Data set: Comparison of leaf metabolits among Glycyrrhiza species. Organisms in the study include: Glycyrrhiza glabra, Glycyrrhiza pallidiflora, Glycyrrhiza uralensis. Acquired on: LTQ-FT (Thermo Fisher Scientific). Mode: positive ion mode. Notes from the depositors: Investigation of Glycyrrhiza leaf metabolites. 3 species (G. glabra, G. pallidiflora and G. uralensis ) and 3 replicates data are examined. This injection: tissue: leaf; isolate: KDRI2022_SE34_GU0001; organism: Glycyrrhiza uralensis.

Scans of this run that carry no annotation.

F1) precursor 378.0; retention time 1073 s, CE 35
310.0, 100

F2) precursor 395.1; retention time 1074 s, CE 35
185.1, 11 | 215.1, 8 | 233.0, 100 | 377.1, 49

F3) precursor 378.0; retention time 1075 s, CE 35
310.0, 100

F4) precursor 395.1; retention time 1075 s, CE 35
185.1, 11 | 215.1, 7 | 233.0, 100 | 377.1, 46

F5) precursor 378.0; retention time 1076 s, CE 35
310.0, 100

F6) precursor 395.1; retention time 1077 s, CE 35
185.0, 9 | 215.1, 7 | 233.0, 100 | 377.1, 42

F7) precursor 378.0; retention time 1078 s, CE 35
310.0, 100

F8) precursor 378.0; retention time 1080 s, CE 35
309.9, 100

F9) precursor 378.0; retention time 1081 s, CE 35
310.0, 100

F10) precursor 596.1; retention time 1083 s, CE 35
287.1, 45 | 291.1, 57 | 292.1, 26 | 305.0, 31 | 317.1, 42 | 425.1, 66 | 426.1, 52 | 427.1, 29 | 443.0, 100 | 444.0, 73

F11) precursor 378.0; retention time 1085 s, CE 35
310.0, 100

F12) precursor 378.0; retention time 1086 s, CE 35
310.0, 100

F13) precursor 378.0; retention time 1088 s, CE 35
310.0, 100

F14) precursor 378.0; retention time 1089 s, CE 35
310.0, 100

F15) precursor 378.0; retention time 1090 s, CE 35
310.0, 100

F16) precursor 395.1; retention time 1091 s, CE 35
185.0, 7 | 215.1, 5 | 233.0, 100 | 377.1, 29

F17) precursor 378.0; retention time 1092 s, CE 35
310.0, 100

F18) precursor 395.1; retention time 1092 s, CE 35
185.0, 7 | 215.1, 5 | 233.0, 100 | 377.1, 30

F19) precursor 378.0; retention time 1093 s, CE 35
310.0, 100

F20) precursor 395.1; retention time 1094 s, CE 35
185.1, 8 | 215.0, 5 | 233.1, 100 | 377.1, 30

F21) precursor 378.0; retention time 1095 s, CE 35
310.0, 100

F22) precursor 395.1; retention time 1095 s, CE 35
185.1, 7 | 215.1, 5 | 233.0, 100 | 377.2, 31

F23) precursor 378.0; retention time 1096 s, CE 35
310.0, 100

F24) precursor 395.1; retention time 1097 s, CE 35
185.1, 8 | 215.1, 5 | 233.1, 100 | 377.1, 30

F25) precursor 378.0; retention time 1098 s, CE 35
310.0, 100

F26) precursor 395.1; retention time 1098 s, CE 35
185.1, 8 | 215.2, 5 | 233.0, 100 | 377.1, 29

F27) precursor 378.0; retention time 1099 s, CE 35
310.0, 100

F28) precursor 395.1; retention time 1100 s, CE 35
185.0, 8 | 215.1, 5 | 233.0, 100 | 377.1, 32

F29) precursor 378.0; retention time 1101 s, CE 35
310.0, 100

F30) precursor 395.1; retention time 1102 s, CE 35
185.1, 7 | 215.1, 5 | 233.0, 100 | 377.1, 30

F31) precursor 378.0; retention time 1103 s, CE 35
310.0, 100

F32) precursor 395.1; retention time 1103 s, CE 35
185.0, 8 | 215.1, 5 | 233.0, 100 | 377.0, 27

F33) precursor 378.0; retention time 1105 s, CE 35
310.0, 100

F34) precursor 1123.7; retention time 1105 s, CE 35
994.6, 8 | 1065.6, 100 | 1105.7, 25

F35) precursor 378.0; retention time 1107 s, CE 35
310.0, 100

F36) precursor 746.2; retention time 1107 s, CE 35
261.0, 100 | 287.1, 9 | 370.9, 6 | 388.9, 10 | 406.9, 14 | 417.0, 8 | 422.2, 6 | 450.8, 12 | 709.8, 8 | 710.6, 15

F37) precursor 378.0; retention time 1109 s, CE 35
310.0, 100

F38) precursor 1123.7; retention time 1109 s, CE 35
994.6, 7 | 1065.6, 100 | 1105.7, 24

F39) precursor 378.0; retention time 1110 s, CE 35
310.0, 100

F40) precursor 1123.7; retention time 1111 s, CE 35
994.6, 7 | 1065.6, 100 | 1105.6, 24

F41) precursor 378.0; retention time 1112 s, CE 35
310.0, 100

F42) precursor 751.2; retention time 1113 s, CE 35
327.2, 8 | 429.1, 20 | 447.1, 100 | 635.1, 22 | 733.1, 15

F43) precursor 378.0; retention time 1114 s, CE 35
310.0, 100

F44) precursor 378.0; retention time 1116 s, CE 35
310.0, 100

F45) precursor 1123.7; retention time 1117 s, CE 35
994.6, 7 | 1065.6, 100 | 1105.7, 25

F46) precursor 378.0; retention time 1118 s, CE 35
310.0, 100

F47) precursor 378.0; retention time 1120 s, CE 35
310.0, 100

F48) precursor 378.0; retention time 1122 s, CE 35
310.0, 100

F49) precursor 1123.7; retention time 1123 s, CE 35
994.6, 7 | 1065.6, 100 | 1105.7, 24

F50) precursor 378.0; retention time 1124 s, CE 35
310.0, 100

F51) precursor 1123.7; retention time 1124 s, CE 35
994.6, 7 | 1037.6, 4 | 1065.6, 100 | 1105.7, 25

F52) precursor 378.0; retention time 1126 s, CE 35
310.0, 100

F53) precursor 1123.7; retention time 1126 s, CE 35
994.6, 7 | 1065.6, 100 | 1105.7, 25

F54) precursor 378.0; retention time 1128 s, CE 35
310.0, 100

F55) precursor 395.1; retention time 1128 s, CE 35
185.0, 8 | 215.1, 5 | 233.0, 100 | 377.1, 22

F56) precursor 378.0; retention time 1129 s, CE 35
309.9, 100

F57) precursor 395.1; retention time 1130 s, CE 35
185.1, 7 | 215.0, 5 | 233.1, 100 | 377.2, 23

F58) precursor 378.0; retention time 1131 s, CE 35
310.0, 100

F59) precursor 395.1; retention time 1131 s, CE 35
185.0, 7 | 215.1, 5 | 233.0, 100 | 377.1, 23

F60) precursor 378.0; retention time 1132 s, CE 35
310.0, 100

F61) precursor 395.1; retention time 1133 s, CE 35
185.0, 8 | 215.1, 5 | 233.0, 100 | 377.1, 24

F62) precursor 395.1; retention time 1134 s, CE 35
185.0, 8 | 215.1, 6 | 233.0, 100 | 377.1, 24

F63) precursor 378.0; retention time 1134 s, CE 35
310.0, 100

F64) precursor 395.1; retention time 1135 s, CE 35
185.1, 8 | 215.1, 5 | 233.0, 100 | 377.1, 25

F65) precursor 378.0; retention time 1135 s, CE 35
310.0, 100

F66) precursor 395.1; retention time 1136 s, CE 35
185.1, 8 | 215.1, 5 | 233.0, 100 | 377.1, 26

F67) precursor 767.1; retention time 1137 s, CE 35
395.1, 100 | 425.1, 5 | 443.2, 5 | 568.9, 7 | 587.1, 7 | 647.2, 6 | 677.3, 8 | 713.1, 5 | 731.1, 28 | 749.2, 78

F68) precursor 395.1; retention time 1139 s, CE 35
185.1, 8 | 215.1, 5 | 233.0, 100 | 377.1, 25

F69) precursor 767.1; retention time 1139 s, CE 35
395.1, 92 | 425.2, 6 | 569.1, 7 | 587.1, 9 | 605.2, 5 | 647.1, 8 | 677.2, 11 | 713.2, 8 | 731.1, 34 | 749.2, 100

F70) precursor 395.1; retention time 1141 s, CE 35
185.0, 8 | 215.1, 5 | 233.0, 100 | 377.0, 25

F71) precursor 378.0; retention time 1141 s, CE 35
310.0, 100

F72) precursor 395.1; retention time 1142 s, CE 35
185.0, 8 | 215.1, 5 | 233.0, 100 | 377.1, 26

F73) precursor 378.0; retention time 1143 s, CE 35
310.0, 100

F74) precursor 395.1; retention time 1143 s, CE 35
185.1, 7 | 215.1, 5 | 233.0, 100 | 377.1, 25

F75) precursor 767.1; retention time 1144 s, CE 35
395.0, 27 | 425.1, 6 | 443.2, 7 | 587.2, 5 | 647.2, 9 | 659.3, 4 | 677.3, 9 | 713.1, 7 | 731.2, 36 | 749.2, 100

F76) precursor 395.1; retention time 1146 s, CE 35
185.1, 7 | 215.1, 5 | 233.1, 100 | 377.1, 25

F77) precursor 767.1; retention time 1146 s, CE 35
395.1, 17 | 425.2, 5 | 443.2, 5 | 587.1, 6 | 647.1, 9 | 677.2, 8 | 707.2, 5 | 713.2, 6 | 731.2, 37 | 749.2, 100

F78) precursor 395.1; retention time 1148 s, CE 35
185.0, 8 | 215.0, 5 | 233.0, 100 | 377.1, 25

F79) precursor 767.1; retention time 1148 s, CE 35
395.1, 15 | 425.1, 6 | 443.2, 6 | 587.1, 7 | 647.2, 7 | 677.2, 8 | 707.2, 4 | 713.2, 6 | 731.2, 33 | 749.2, 100

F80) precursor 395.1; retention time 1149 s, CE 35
185.0, 8 | 215.1, 5 | 233.0, 100 | 377.1, 24

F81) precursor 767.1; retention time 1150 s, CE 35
395.1, 10 | 425.2, 5 | 443.2, 6 | 587.1, 7 | 647.3, 8 | 677.3, 8 | 707.3, 5 | 713.1, 6 | 731.2, 35 | 749.2, 100

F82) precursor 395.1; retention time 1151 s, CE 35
185.0, 9 | 215.1, 5 | 233.0, 100 | 377.1, 26

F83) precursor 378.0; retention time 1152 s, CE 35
310.0, 100

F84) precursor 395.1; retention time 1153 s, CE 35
185.1, 8 | 215.1, 5 | 233.0, 100 | 377.1, 26

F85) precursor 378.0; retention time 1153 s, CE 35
310.0, 100

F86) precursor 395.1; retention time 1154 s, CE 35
185.1, 7 | 215.1, 5 | 233.1, 100 | 377.1, 26

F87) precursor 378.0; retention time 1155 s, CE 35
310.0, 100

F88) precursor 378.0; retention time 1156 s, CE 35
310.0, 100

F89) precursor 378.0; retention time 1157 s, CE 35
310.0, 100

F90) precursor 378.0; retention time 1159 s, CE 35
310.0, 100

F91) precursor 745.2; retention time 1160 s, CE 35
427.3, 13 | 475.2, 9 | 547.1, 21 | 565.0, 21 | 657.0, 14 | 659.0, 11 | 708.6, 26 | 709.4, 29 | 726.5, 17 | 727.2, 100

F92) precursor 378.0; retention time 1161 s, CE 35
310.0, 100

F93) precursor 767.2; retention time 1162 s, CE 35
425.1, 6 | 443.3, 5 | 647.3, 9 | 677.3, 8 | 707.2, 5 | 713.2, 6 | 731.2, 35 | 749.2, 100

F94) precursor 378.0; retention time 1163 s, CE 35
310.0, 100

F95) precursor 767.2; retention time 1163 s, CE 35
425.2, 5 | 443.2, 5 | 587.1, 4 | 647.2, 9 | 677.3, 8 | 707.3, 5 | 713.2, 6 | 731.2, 34 | 749.2, 100

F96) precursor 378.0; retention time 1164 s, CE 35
310.0, 100

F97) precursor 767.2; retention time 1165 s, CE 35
425.2, 5 | 443.3, 6 | 647.2, 7 | 677.2, 7 | 713.2, 6 | 731.2, 34 | 749.2, 100

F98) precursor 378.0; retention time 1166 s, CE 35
310.0, 100

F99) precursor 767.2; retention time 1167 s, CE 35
425.3, 5 | 443.2, 6 | 587.3, 4 | 647.2, 8 | 677.2, 8 | 707.2, 4 | 713.2, 6 | 731.2, 33 | 749.2, 100

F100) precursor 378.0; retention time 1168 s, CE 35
310.0, 100

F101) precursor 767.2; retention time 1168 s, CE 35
425.2, 5 | 443.2, 5 | 587.2, 4 | 647.2, 8 | 677.3, 7 | 707.2, 5 | 713.3, 6 | 731.2, 33 | 749.2, 100

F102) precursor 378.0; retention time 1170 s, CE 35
310.0, 100

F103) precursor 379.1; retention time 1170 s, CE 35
169.0, 8 | 215.1, 15 | 233.1, 78 | 310.0, 29 | 311.0, 100 | 361.1, 29

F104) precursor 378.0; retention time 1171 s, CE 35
310.0, 100

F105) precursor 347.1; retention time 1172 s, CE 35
185.1, 21 | 203.1, 15 | 285.1, 27 | 301.2, 100 | 329.2, 5

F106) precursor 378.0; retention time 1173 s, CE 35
310.0, 100

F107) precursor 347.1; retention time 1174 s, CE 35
185.1, 22 | 203.1, 13 | 285.2, 25 | 301.2, 100 | 329.2, 5

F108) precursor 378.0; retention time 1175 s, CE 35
309.9, 100

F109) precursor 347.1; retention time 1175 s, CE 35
185.1, 21 | 203.2, 13 | 285.2, 25 | 301.2, 100 | 329.1, 5

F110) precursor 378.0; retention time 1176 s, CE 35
310.0, 100

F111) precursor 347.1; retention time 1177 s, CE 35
185.0, 20 | 203.1, 13 | 285.2, 26 | 301.1, 100 | 329.1, 5

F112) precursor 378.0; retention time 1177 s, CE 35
310.0, 100

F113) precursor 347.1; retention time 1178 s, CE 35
185.1, 20 | 203.1, 13 | 285.2, 28 | 301.1, 100 | 329.1, 5

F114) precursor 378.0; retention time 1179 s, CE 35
310.0, 100

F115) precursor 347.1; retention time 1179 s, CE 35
185.1, 21 | 203.1, 13 | 285.1, 28 | 301.2, 100 | 329.2, 5

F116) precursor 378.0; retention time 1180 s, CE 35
310.0, 100

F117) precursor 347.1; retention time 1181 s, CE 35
185.1, 20 | 203.1, 14 | 285.2, 26 | 301.1, 100 | 329.1, 4

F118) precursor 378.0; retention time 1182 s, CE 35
310.0, 100
